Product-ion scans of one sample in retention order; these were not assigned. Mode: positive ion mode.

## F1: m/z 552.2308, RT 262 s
moz 530.220; relInt 32
moz 529.215; relInt 100
moz 512.213; relInt 19
moz 511.205; relInt 29
moz 493.194; relInt 24
moz 431.242; relInt 38
moz 414.244; relInt 13
moz 413.234; relInt 53
moz 395.228; relInt 23
moz 201.166; relInt 12

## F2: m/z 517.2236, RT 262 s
moz 517.223; relInt 58
moz 515.314; relInt 10
moz 498.823; relInt 7
moz 417.329; relInt 6
moz 178.063; relInt 8
moz 162.115; relInt 8
moz 144.938; relInt 6
moz 142.940; relInt 100
moz 140.077; relInt 6
moz 81.070; relInt 7

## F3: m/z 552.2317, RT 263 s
moz 531.222; relInt 7
moz 530.221; relInt 24
moz 529.217; relInt 100
moz 511.205; relInt 30
moz 494.201; relInt 10
moz 493.195; relInt 14
moz 431.248; relInt 14
moz 414.240; relInt 14
moz 413.237; relInt 44
moz 395.226; relInt 20

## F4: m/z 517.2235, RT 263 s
moz 517.222; relInt 64
moz 417.325; relInt 9
moz 357.284; relInt 14
moz 325.186; relInt 7
moz 307.186; relInt 6
moz 275.207; relInt 7
moz 249.117; relInt 7
moz 205.160; relInt 6
moz 189.138; relInt 7
moz 142.938; relInt 100

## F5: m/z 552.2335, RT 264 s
moz 531.221; relInt 10
moz 530.223; relInt 28
moz 529.218; relInt 100
moz 512.209; relInt 7
moz 511.204; relInt 23
moz 493.193; relInt 20
moz 431.248; relInt 12
moz 414.241; relInt 10
moz 413.238; relInt 36
moz 395.230; relInt 16

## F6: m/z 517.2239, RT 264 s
moz 517.224; relInt 65
moz 506.040; relInt 5
moz 497.289; relInt 7
moz 357.277; relInt 15
moz 355.100; relInt 5
moz 281.123; relInt 6
moz 216.819; relInt 5
moz 178.061; relInt 5
moz 160.951; relInt 8
moz 142.940; relInt 100

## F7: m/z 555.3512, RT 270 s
moz 531.220; relInt 19
moz 530.232; relInt 31
moz 529.211; relInt 65
moz 431.253; relInt 15
moz 413.239; relInt 16
moz 391.286; relInt 14
moz 373.279; relInt 28
moz 358.282; relInt 30
moz 357.281; relInt 100
moz 355.271; relInt 29

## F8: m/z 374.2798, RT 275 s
moz 374.280; relInt 11
moz 356.269; relInt 27
moz 355.265; relInt 100
moz 337.254; relInt 6
moz 254.204; relInt 6
moz 245.156; relInt 7
moz 239.182; relInt 11
moz 213.166; relInt 6
moz 159.119; relInt 6
moz 145.102; relInt 6

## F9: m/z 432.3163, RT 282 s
moz 415.300; relInt 76
moz 414.306; relInt 87
moz 399.333; relInt 53
moz 381.323; relInt 100
moz 380.893; relInt 49
moz 328.661; relInt 51
moz 305.212; relInt 52
moz 201.171; relInt 75
moz 159.119; relInt 75
moz 135.123; relInt 43

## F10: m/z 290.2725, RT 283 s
moz 285.921; relInt 46
moz 265.025; relInt 56
moz 247.145; relInt 72
moz 242.253; relInt 96
moz 231.085; relInt 44
moz 222.938; relInt 52
moz 156.082; relInt 46
moz 129.066; relInt 70
moz 90.975; relInt 100
moz 81.917; relInt 58

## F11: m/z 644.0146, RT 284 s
moz 644.009; relInt 100
moz 641.504; relInt 11
moz 641.005; relInt 11
moz 637.057; relInt 11
moz 594.869; relInt 12
moz 582.369; relInt 16
moz 413.309; relInt 10
moz 355.225; relInt 12
moz 186.094; relInt 9
moz 164.902; relInt 10

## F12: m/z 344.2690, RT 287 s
moz 344.264; relInt 100
moz 342.355; relInt 29
moz 342.268; relInt 50
moz 325.255; relInt 43
moz 233.155; relInt 29
moz 201.162; relInt 47
moz 187.149; relInt 37
moz 175.149; relInt 30
moz 167.112; relInt 28
moz 147.116; relInt 29

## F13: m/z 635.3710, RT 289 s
moz 460.357; relInt 18
moz 459.346; relInt 100
moz 418.966; relInt 17
moz 414.332; relInt 17
moz 345.145; relInt 23
moz 299.142; relInt 15
moz 288.105; relInt 18
moz 275.972; relInt 14
moz 199.023; relInt 19
moz 121.104; relInt 17

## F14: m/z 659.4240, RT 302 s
moz 568.601; relInt 70
moz 494.292; relInt 77
moz 477.207; relInt 81
moz 387.190; relInt 67
moz 370.086; relInt 81
moz 353.065; relInt 81
moz 308.031; relInt 74
moz 271.090; relInt 100
moz 203.113; relInt 65
moz 178.064; relInt 79

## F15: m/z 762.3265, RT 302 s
moz 585.275; relInt 5
moz 477.181; relInt 5
moz 476.178; relInt 18
moz 475.174; relInt 83
moz 300.146; relInt 27
moz 299.141; relInt 100
moz 299.092; relInt 4
moz 271.148; relInt 7
moz 241.132; relInt 4
moz 225.106; relInt 3

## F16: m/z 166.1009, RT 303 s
moz 166.100; relInt 100
moz 162.008; relInt 14
moz 143.983; relInt 8
moz 140.040; relInt 15
moz 125.985; relInt 22
moz 124.087; relInt 24
moz 102.970; relInt 10
moz 95.048; relInt 8
moz 85.038; relInt 7
moz 84.961; relInt 37

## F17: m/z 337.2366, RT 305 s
moz 337.237; relInt 100
moz 335.234; relInt 5
moz 331.826; relInt 5
moz 319.656; relInt 4
moz 316.166; relInt 4
moz 306.992; relInt 5
moz 282.068; relInt 5
moz 249.842; relInt 4
moz 236.093; relInt 4
moz 228.923; relInt 4

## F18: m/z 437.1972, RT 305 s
moz 437.198; relInt 100
moz 435.322; relInt 9
moz 418.225; relInt 8
moz 397.029; relInt 8
moz 388.340; relInt 6
moz 371.208; relInt 6
moz 347.073; relInt 7
moz 318.067; relInt 6
moz 295.063; relInt 8
moz 242.945; relInt 7

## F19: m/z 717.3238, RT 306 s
moz 717.314; relInt 7
moz 678.700; relInt 7
moz 586.287; relInt 14
moz 585.264; relInt 8
moz 431.184; relInt 24
moz 300.144; relInt 28
moz 299.140; relInt 100
moz 299.072; relInt 7
moz 225.104; relInt 9
moz 218.042; relInt 6

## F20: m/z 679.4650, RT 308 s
moz 679.472; relInt 100
moz 677.232; relInt 7
moz 635.011; relInt 6
moz 578.055; relInt 6
moz 378.789; relInt 7
moz 341.083; relInt 6
moz 245.240; relInt 7
moz 237.027; relInt 6
moz 157.064; relInt 7
moz 145.021; relInt 6

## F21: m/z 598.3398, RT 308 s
moz 472.123; relInt 10
moz 432.025; relInt 14
moz 355.263; relInt 19
moz 319.954; relInt 11
moz 299.141; relInt 18
moz 293.153; relInt 10
moz 245.156; relInt 11
moz 208.061; relInt 100
moz 190.051; relInt 22
moz 162.058; relInt 25

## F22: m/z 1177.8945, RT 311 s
moz 787.605; relInt 3
moz 786.602; relInt 13
moz 785.598; relInt 25
moz 376.296; relInt 2
moz 375.292; relInt 9
moz 359.288; relInt 3
moz 358.285; relInt 26
moz 357.282; relInt 100
moz 339.271; relInt 3
moz 275.203; relInt 2

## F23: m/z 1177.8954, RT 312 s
moz 787.605; relInt 5
moz 786.602; relInt 18
moz 785.599; relInt 34
moz 376.296; relInt 3
moz 375.293; relInt 12
moz 359.288; relInt 4
moz 358.285; relInt 28
moz 357.282; relInt 100
moz 339.271; relInt 4
moz 275.203; relInt 3

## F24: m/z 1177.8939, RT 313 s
moz 787.605; relInt 4
moz 786.601; relInt 16
moz 785.598; relInt 32
moz 376.295; relInt 2
moz 375.293; relInt 10
moz 359.289; relInt 3
moz 358.286; relInt 26
moz 357.282; relInt 100
moz 339.271; relInt 3
moz 275.203; relInt 2

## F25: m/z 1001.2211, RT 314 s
moz 805.561; relInt 25
moz 611.433; relInt 30
moz 450.260; relInt 22
moz 449.260; relInt 65
moz 433.295; relInt 25
moz 431.253; relInt 25
moz 416.287; relInt 27
moz 415.285; relInt 99
moz 358.285; relInt 39
moz 357.281; relInt 100

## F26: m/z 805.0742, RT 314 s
moz 467.264; relInt 6
moz 449.259; relInt 13
moz 434.300; relInt 5
moz 433.294; relInt 29
moz 431.248; relInt 6
moz 416.286; relInt 18
moz 415.285; relInt 100
moz 410.332; relInt 4
moz 358.286; relInt 12
moz 357.281; relInt 37

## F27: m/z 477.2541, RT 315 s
moz 477.248; relInt 8
moz 468.264; relInt 7
moz 467.272; relInt 23
moz 450.264; relInt 27
moz 449.261; relInt 100
moz 432.251; relInt 11
moz 431.254; relInt 24
moz 413.240; relInt 32
moz 396.229; relInt 10
moz 395.231; relInt 9

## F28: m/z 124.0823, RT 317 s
moz 100.029; relInt 100
moz 84.957; relInt 73

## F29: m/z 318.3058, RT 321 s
moz 318.303; relInt 100
moz 299.251; relInt 19
moz 294.164; relInt 12
moz 282.284; relInt 26
moz 264.249; relInt 12
moz 263.245; relInt 12
moz 245.227; relInt 13
moz 188.144; relInt 11
moz 125.138; relInt 15
moz 95.084; relInt 15

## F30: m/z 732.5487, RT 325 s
moz 732.551; relInt 100
moz 716.516; relInt 27
moz 715.536; relInt 30
moz 684.496; relInt 19
moz 581.279; relInt 19
moz 431.076; relInt 19
moz 303.153; relInt 38
moz 217.108; relInt 19
moz 184.073; relInt 36
moz 175.128; relInt 24

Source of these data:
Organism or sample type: Homo sapiens
Instrument: impact
Study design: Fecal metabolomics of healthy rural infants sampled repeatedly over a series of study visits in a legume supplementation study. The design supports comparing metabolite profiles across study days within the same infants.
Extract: ethanol-water (9:1)
Time: day 0
Method: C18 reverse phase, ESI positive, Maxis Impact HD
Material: feces
Clinical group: healthy
Dataset: Malawi Legume Study
Accession: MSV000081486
